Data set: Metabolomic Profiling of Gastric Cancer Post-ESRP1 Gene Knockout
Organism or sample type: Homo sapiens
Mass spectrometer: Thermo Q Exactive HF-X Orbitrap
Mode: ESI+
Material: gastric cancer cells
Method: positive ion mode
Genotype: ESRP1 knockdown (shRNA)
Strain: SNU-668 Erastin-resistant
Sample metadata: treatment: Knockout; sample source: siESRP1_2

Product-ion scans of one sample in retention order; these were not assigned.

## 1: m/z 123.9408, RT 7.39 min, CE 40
81.0706 = 100
111.0634 = 52

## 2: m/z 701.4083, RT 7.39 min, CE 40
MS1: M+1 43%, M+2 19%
112.8953 = 100
184.0734 = 78
114.8940 = 57
469.6805 = 46
473.1537 = 37

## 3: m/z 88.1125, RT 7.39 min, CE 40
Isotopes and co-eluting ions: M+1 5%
88.1124 = 100
72.0448 = 3
70.0656 = 2
55.0549 = 1

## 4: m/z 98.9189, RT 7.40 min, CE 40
98.9192 = 100
81.0699 = 18

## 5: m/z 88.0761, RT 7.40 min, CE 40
88.0763 = 100
72.0448 = 25
70.0656 = 15
55.0549 = 6
53.0027 = 3

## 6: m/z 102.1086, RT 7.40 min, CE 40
60.0813 = 100
74.0968 = 4
61.0846 = 3
58.0656 = 3
60.0451 = 3

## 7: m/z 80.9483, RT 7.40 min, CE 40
80.9482 = 100
79.0546 = 48
53.0391 = 13

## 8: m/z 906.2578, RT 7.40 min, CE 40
73.0472 = 100
355.0691 = 62
429.0882 = 60
299.0606 = 44
91.0576 = 39
225.0424 = 36
359.0277 = 34
239.0944 = 33
149.0447 = 29
285.0090 = 25
167.0551 = 23
221.0841 = 16
268.9783 = 13
430.0869 = 12
281.0500 = 10
356.0697 = 10
266.9978 = 10
344.9761 = 9
283.0303 = 9
324.9863 = 9
360.0274 = 7
415.0357 = 6
295.1042 = 6
341.0156 = 6
418.9926 = 6
300.0627 = 6
227.0233 = 4
402.9640 = 4
342.9931 = 4
209.0107 = 4
400.9837 = 4
265.0198 = 4
303.0560 = 4
226.0440 = 3
286.0085 = 3
369.1194 = 3

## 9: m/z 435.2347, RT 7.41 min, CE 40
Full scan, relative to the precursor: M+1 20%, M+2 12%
435.2333 = 100
112.8955 = 4
114.8929 = 3
303.0405 = 2
209.1341 = 1
210.1383 = 1
296.3164 = 1
139.9142 = 1
82.9455 = 1

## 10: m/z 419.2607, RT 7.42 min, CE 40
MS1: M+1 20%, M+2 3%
419.2606 = 100
419.4680 = 1
418.9919 = 1

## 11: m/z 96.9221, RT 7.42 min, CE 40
96.9220 = 100
79.0546 = 21
55.0547 = 19
69.0702 = 9
67.0547 = 9
69.0451 = 7
55.0184 = 7

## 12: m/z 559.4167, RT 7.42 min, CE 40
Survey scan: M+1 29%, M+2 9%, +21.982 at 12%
177.0884 = 100
193.1194 = 83
179.1035 = 68
309.2025 = 57
441.3169 = 50
303.0222 = 13
112.8953 = 12
163.0719 = 12
442.3231 = 10
209.1490 = 9
96.0556 = 9
114.8922 = 9
139.9139 = 7
325.2315 = 7
310.2058 = 7
96.9216 = 6
194.1229 = 6
303.1058 = 5
251.1586 = 5
178.0908 = 4
180.1069 = 4
150.0753 = 4
191.1049 = 4
69.0449 = 3
518.3740 = 3
120.8347 = 3
71.0611 = 3

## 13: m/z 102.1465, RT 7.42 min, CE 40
60.0812 = 100
74.0968 = 4
61.0845 = 4
60.0451 = 3
58.0657 = 2

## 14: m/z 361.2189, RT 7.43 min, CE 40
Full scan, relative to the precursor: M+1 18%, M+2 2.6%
361.2186 = 100
361.4299 = 1
361.0039 = 1
361.3885 = 1

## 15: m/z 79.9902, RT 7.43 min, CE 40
53.0392 = 100

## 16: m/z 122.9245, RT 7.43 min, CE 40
81.0701 = 100
79.0540 = 59
80.0485 = 58
67.0545 = 44
52.0375 = 39

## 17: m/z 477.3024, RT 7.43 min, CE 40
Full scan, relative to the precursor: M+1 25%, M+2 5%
477.3011 = 100
53.0300 = 3
53.0365 = 2
112.8956 = 1
419.2609 = 1

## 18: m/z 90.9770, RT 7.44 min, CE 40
65.0394 = 100
60.3557 = 14
82.9764 = 14

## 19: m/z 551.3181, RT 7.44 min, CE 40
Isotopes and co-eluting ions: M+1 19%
551.3243 = 100
112.8958 = 33
114.8926 = 21
327.0773 = 14
495.2609 = 12
303.0633 = 10
139.9153 = 9
383.1407 = 9
57.0702 = 6
96.9216 = 6
80.9480 = 5
98.9194 = 4
80.8878 = 4
58.9195 = 4

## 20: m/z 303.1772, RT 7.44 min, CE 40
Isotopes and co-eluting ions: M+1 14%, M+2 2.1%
303.1772 = 100
112.8959 = 1

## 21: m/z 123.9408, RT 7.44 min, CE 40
81.0704 = 100
110.9687 = 50

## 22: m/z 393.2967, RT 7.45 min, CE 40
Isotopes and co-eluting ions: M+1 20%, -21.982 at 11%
393.2993 = 100
134.0967 = 19
114.8940 = 7
112.8962 = 4
96.9218 = 3
323.2708 = 3

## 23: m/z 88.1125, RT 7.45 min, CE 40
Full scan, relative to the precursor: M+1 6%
88.1124 = 100
72.0447 = 4
70.0656 = 3
55.0547 = 1
53.0028 = 1

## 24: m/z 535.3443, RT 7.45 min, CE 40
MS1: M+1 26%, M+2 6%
535.3442 = 100
112.8960 = 5
299.0597 = 3
477.2964 = 2
114.8932 = 2
149.0445 = 1
303.0909 = 1
212.7960 = 1
139.9140 = 1
212.8406 = 1
73.0470 = 1
281.0514 = 1
266.9987 = 1
304.7462 = 1
477.1526 = 1
244.7843 = 1

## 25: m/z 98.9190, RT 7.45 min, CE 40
98.9193 = 100
58.0290 = 13
57.0704 = 11
58.0658 = 10
55.0547 = 10
81.0698 = 10
51.0334 = 10

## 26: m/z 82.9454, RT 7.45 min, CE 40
55.0548 = 100
82.9453 = 27
56.0499 = 4
53.0028 = 3
53.0391 = 3
71.0295 = 3

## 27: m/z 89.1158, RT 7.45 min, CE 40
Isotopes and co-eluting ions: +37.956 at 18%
89.1161 = 100
72.0449 = 95
72.0809 = 11
73.0480 = 6
73.9851 = 4

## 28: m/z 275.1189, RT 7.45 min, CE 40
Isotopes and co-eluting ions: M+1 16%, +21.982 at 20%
275.1179 = 100
201.0459 = 80
219.0565 = 69
257.1078 = 39
202.0487 = 8
220.0591 = 6
233.0938 = 5
98.9188 = 5
258.1109 = 4
173.0520 = 4
96.9220 = 4
88.0753 = 4
219.1049 = 4
114.8930 = 3
57.0704 = 3
70.0652 = 3
201.0897 = 2
93.0693 = 2
131.0845 = 2
256.2620 = 2
69.0696 = 2
122.9253 = 2
106.0863 = 2
81.0698 = 2
139.9134 = 2
67.0542 = 2
121.1003 = 2
135.1169 = 2

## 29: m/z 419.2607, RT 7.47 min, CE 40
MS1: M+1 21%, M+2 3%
419.2605 = 100
419.4687 = 1
418.9919 = 1

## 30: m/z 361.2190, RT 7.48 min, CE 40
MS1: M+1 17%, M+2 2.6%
361.2187 = 100
361.3853 = 1
361.4286 = 1

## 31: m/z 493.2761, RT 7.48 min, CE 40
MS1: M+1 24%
493.2769 = 100
112.8971 = 5
184.0730 = 2
114.8934 = 2
139.9142 = 2
80.0500 = 2
303.0486 = 1
74.0550 = 1
54.9170 = 1
395.1654 = 1

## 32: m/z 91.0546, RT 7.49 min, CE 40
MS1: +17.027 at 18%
91.0545 = 100
65.0392 = 18
73.0470 = 2
70.3821 = 2
52.2194 = 1

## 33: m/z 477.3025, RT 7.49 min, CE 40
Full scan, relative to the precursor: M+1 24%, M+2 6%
477.3018 = 100
53.0302 = 3
53.0366 = 2
86.0966 = 1
112.8963 = 1

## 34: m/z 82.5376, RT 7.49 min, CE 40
55.0548 = 100
71.0296 = 39
62.0244 = 14
72.0283 = 5
53.0391 = 5
80.0576 = 4
53.0028 = 2
63.0228 = 2

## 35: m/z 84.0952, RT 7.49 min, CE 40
72.0280 = 100
53.0029 = 65
56.0500 = 55
56.0584 = 52
55.0549 = 29
63.0229 = 28

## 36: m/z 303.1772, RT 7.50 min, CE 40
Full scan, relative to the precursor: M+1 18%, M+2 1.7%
303.1770 = 100
302.3056 = 1
303.0486 = 1

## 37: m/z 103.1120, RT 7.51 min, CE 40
71.0295 = 100
62.0243 = 38
100.0247 = 38
82.0142 = 37
60.0813 = 32
61.0845 = 29
80.0346 = 8
101.0253 = 5
83.0147 = 4
61.9519 = 3
62.9485 = 3
59.0496 = 2
75.0998 = 2

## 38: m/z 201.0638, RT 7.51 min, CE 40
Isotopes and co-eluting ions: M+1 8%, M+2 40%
117.9905 = 100
76.9643 = 62
99.9801 = 60
136.0008 = 30
58.9539 = 29
137.0215 = 21
155.0310 = 19
160.0378 = 15
118.9918 = 13
178.0476 = 12
94.9749 = 10
141.0059 = 10
156.0373 = 9
100.9813 = 7
117.0396 = 6
77.9650 = 6
58.9983 = 5
159.0165 = 5
99.0291 = 5
119.0556 = 4
137.0011 = 4
157.0704 = 4
59.9546 = 3
82.0145 = 3
100.0230 = 3
138.0229 = 3
161.0393 = 2

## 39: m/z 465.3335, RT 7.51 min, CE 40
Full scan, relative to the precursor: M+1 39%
303.0635 = 100
81.0697 = 60
86.0968 = 58
279.0399 = 53

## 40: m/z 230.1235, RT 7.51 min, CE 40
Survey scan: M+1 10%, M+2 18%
86.9931 = 100
147.0499 = 82
105.0037 = 62
68.9827 = 55
128.0193 = 54
147.0090 = 33
123.9906 = 19
110.0082 = 18
170.0662 = 17
105.9805 = 15
82.0139 = 14
165.0610 = 12
87.9935 = 10
148.0523 = 10
129.0396 = 10
87.9701 = 9
213.0591 = 9
165.0183 = 8
100.0244 = 8
69.9833 = 8
189.0530 = 7
129.0199 = 6
183.9586 = 6
189.0953 = 5
184.9523 = 5
146.0318 = 5
166.0377 = 5
226.1236 = 5
57.0701 = 4
123.0141 = 4
88.0764 = 4
111.0117 = 3
